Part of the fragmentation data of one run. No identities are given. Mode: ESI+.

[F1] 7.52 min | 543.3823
175.0156 / 19 | 203.0244 / 25 | 244.9994 / 100 | 246.0154 / 13 | 296.9844 / 26 | 298.0015 / 4
299.0054 / 89 | 299.9981 / 13 | 497.0396 / 5 | 506.9952 / 5 | 515.0013 / 34 | 516.0114 / 8
525.0132 / 32 | 526.0111 / 8

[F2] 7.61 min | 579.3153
191.0485 / 15 | 219.0215 / 35 | 258.9865 / 36 | 292.9841 / 16 | 311.0208 / 17 | 354.9890 / 28
453.0938 / 15 | 481.0469 / 29 | 497.0515 / 100 | 498.0550 / 37 | 499.0404 / 30 | 515.0271 / 23
524.9971 / 21 | 542.9832 / 22

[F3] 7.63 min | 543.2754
174.9987 / 15 | 202.9976 / 29 | 244.9968 / 100 | 245.9866 / 11 | 296.9971 / 18 | 298.0132 / 8
299.0106 / 82 | 299.9590 / 17 | 507.0134 / 9 | 515.0247 / 33 | 516.0027 / 10 | 523.9694 / 12
525.0341 / 29 | 526.0044 / 11

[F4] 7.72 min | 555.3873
437.0549 / 13 | 438.0497 / 6 | 441.0714 / 8 | 451.0171 / 10 | 452.0450 / 5 | 469.0339 / 16
483.0544 / 14 | 484.1370 / 4 | 511.0729 / 11 | 512.0315 / 8 | 513.0356 / 8 | 527.0301 / 100
528.0036 / 34 | 529.0370 / 8

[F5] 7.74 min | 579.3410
219.0613 / 47 | 258.9928 / 24 | 326.9745 / 22 | 354.9453 / 30 | 481.0132 / 25 | 497.0479 / 93
498.0611 / 39 | 499.0147 / 63 | 500.0233 / 24 | 514.9924 / 52 | 524.9810 / 44 | 543.0006 / 100
543.9955 / 33 | 561.0776 / 88

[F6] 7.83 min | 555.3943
437.0490 / 16 | 438.0040 / 4 | 441.0215 / 7 | 451.0232 / 9 | 469.0453 / 13 | 483.0808 / 15
484.0479 / 5 | 511.0212 / 14 | 512.0649 / 5 | 512.9972 / 6 | 527.0159 / 100 | 527.9815 / 27
529.0260 / 7 | 539.9569 / 4

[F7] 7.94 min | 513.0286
324.0174 / 9 | 441.0784 / 23 | 442.0297 / 10 | 457.0590 / 24 | 458.1349 / 8 | 467.0690 / 18
468.0382 / 9 | 469.0311 / 100 | 470.0273 / 41 | 470.9771 / 10 | 484.9940 / 36 | 486.0116 / 13
495.0135 / 54 | 496.0038 / 30

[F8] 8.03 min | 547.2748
272.9798 / 20 | 275.0208 / 38 | 325.0052 / 38 | 455.0049 / 16 | 457.0138 / 19 | 461.0603 / 53
483.0149 / 82 | 484.0237 / 38 | 485.9447 / 17 | 501.0449 / 100 | 502.0609 / 23 | 511.0074 / 37
529.0013 / 95 | 529.9981 / 27

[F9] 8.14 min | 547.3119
243.0926 / 17 | 273.0150 / 17 | 274.9861 / 18 | 461.0239 / 15 | 467.0260 / 29 | 473.0782 / 16
483.0505 / 50 | 484.0151 / 17 | 485.0048 / 15 | 500.9965 / 49 | 510.9824 / 100 | 511.9868 / 28
529.0122 / 59 | 529.9922 / 15

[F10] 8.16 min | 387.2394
163.0243 / 3 | 237.0357 / 21 | 245.0798 / 3 | 341.1680 / 100 | 342.1965 / 23 | 369.1442 / 6

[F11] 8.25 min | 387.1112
201.1340 / 16 | 215.2090 / 16 | 231.1130 / 11 | 237.0523 / 15 | 321.2663 / 19 | 337.2339 / 15
339.2514 / 15 | 341.1799 / 62 | 342.2062 / 11 | 349.2291 / 42 | 350.2334 / 11 | 367.2251 / 100
368.2067 / 31 | 369.1984 / 12

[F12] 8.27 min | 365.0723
179.0593 / 19 | 189.0973 / 13 | 197.0423 / 79 | 215.0644 / 52 | 223.1098 / 41 | 240.9944 / 17
310.1710 / 13 | 311.1933 / 32 | 319.2192 / 14 | 327.1505 / 40 | 329.1467 / 75 | 345.1085 / 84
346.1602 / 26 | 347.1738 / 100

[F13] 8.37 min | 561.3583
272.9603 / 7 | 481.0833 / 28 | 482.0737 / 12 | 487.0914 / 11 | 497.0166 / 46 | 498.0079 / 14
499.0379 / 46 | 500.0522 / 9 | 515.0693 / 16 | 516.0049 / 6 | 525.0399 / 24 | 526.0012 / 8
543.0189 / 100 | 544.0180 / 25

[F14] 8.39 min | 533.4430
219.0100 / 3 | 453.0293 / 10 | 454.1129 / 3 | 456.0516 / 3 | 469.0692 / 14 | 470.0559 / 3
471.0546 / 5 | 489.0276 / 6 | 497.0165 / 15 | 498.0190 / 5 | 515.0292 / 100 | 515.9962 / 29
517.0236 / 9

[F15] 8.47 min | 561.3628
273.0469 / 11 | 471.0379 / 14 | 481.0719 / 38 | 482.0520 / 9 | 497.0574 / 45 | 498.0308 / 17
499.0511 / 45 | 500.0645 / 11 | 515.0112 / 20 | 525.0118 / 34 | 526.0581 / 12 | 543.0065 / 100
543.9962 / 33 | 545.0033 / 9

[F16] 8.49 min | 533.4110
453.0581 / 9 | 456.0099 / 2 | 469.0505 / 7 | 470.1023 / 5 | 471.0479 / 4 | 489.0687 / 7
497.0412 / 13 | 498.0428 / 3 | 513.9634 / 2 | 515.0272 / 100 | 516.0338 / 34 | 517.0118 / 8

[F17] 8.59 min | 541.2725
470.0384 / 4 | 485.0440 / 28 | 486.0490 / 8 | 487.1277 / 3 | 498.0623 / 8 | 499.0019 / 100
499.9885 / 25 | 501.0061 / 6 | 513.0363 / 93 | 514.0018 / 29 | 515.0082 / 5 | 522.9994 / 7
525.9589 / 9 | 526.9827 / 4

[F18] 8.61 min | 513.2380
331.9881 / 17 | 379.8215 / 33 | 387.2485 / 25 | 440.9567 / 25 | 453.0473 / 21 | 467.9674 / 26
468.1205 / 17 | 468.9948 / 100 | 471.0266 / 40 | 493.3317 / 24 | 495.0271 / 19 | 496.1358 / 34
497.9949 / 17 | 511.2455 / 84

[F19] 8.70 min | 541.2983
471.0121 / 5 | 485.0089 / 29 | 486.0236 / 6 | 491.0186 / 3 | 498.0266 / 8 | 499.0250 / 100
499.9996 / 29 | 500.9926 / 8 | 513.0294 / 89 | 513.9969 / 25 | 514.9634 / 5 | 522.9374 / 3
525.0099 / 4 | 525.9825 / 11

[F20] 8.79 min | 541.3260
470.0335 / 3 | 471.1057 / 3 | 485.0543 / 30 | 486.0003 / 6 | 498.0206 / 9 | 498.9848 / 100
500.0029 / 34 | 513.0162 / 87 | 514.0109 / 27 | 515.0098 / 5 | 522.9856 / 4 | 524.9829 / 7
525.9868 / 11 | 526.9586 / 3

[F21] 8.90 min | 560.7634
471.1003 / 20 | 481.0516 / 37 | 497.0623 / 44 | 498.1059 / 20 | 499.1014 / 37 | 513.0110 / 23
515.0245 / 37 | 519.2197 / 19 | 525.0049 / 38 | 531.0218 / 26 | 541.0022 / 36 | 542.1326 / 47
542.9916 / 100 | 544.0527 / 36

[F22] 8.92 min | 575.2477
243.0701 / 11 | 258.9672 / 8 | 283.0340 / 7 | 513.0380 / 13 | 515.0466 / 8 | 529.0508 / 10
531.0526 / 15 | 541.9315 / 15 | 542.9573 / 14 | 556.0592 / 26 | 557.0466 / 100 | 558.0540 / 33
559.1405 / 25 | 559.3925 / 16

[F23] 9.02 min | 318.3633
252.2971 / 2 | 264.2182 / 4 | 265.2480 / 9 | 270.2512 / 7 | 282.3061 / 72 | 283.2764 / 12
300.2931 / 100 | 301.2861 / 21

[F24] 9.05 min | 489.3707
249.0357 / 7 | 347.1729 / 19 | 370.1162 / 9 | 419.1038 / 10 | 425.2675 / 10 | 445.2105 / 17
452.1710 / 9 | 453.2376 / 25 | 463.1746 / 13 | 470.1932 / 19 | 471.0800 / 100 | 471.3170 / 19
472.2354 / 23 | 473.0430 / 73

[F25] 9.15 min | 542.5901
485.0282 / 8 | 498.0305 / 3 | 499.0219 / 34 | 500.0066 / 10 | 500.9974 / 3 | 507.9882 / 6
508.9664 / 3 | 513.0345 / 35 | 514.0433 / 12 | 515.0291 / 3 | 523.0372 / 27 | 524.0565 / 34
525.0162 / 100 | 526.0063 / 33

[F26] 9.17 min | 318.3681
135.1065 / 16 | 189.0688 / 14 | 191.1157 / 14 | 265.1950 / 35 | 266.9607 / 10 | 270.1498 / 27
271.0928 / 10 | 282.1854 / 74 | 282.9283 / 19 | 283.2396 / 37 | 298.3293 / 53 | 300.2456 / 100
301.1540 / 18 | 304.1156 / 11

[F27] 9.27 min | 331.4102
147.0730 / 3 | 149.0971 / 4 | 161.1165 / 5 | 187.1167 / 4 | 189.1507 / 11 | 191.1096 / 9
221.0677 / 8 | 253.1196 / 3 | 257.0813 / 3 | 277.1793 / 6 | 295.1544 / 56 | 296.1563 / 9
313.1386 / 100 | 314.2090 / 20

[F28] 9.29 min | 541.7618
485.0743 / 27 | 486.0919 / 6 | 491.0572 / 4 | 498.0737 / 9 | 499.0302 / 100 | 500.0306 / 26
500.9956 / 7 | 513.0238 / 88 | 514.0028 / 27 | 515.0363 / 6 | 523.0071 / 11 | 523.9918 / 6
525.0364 / 16 | 525.9354 / 13

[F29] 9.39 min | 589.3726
243.0132 / 3 | 283.0234 / 3 | 299.0159 / 4 | 511.0627 / 2 | 527.1431 / 3 | 529.0142 / 2
544.0575 / 3 | 545.0615 / 2 | 557.0348 / 17 | 558.0345 / 4 | 561.1135 / 4 | 571.0593 / 100
572.0323 / 31 | 573.0354 / 7

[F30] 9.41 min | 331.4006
145.0972 / 4 | 159.0206 / 4 | 189.1953 / 9 | 191.1534 / 7 | 221.1128 / 5 | 257.1468 / 7
267.1688 / 4 | 277.2258 / 4 | 295.1566 / 43 | 296.1558 / 14 | 312.1330 / 9 | 313.1541 / 100
314.1561 / 24 | 322.9577 / 4

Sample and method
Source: Fungi
MS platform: amaZon X
Preparation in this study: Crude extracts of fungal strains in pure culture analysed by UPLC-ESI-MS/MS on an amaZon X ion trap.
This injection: setting: root endosphere isolate; method: UPLC-ESI-MS/MS, amaZon X; material: crude extract of pure fungal culture
Data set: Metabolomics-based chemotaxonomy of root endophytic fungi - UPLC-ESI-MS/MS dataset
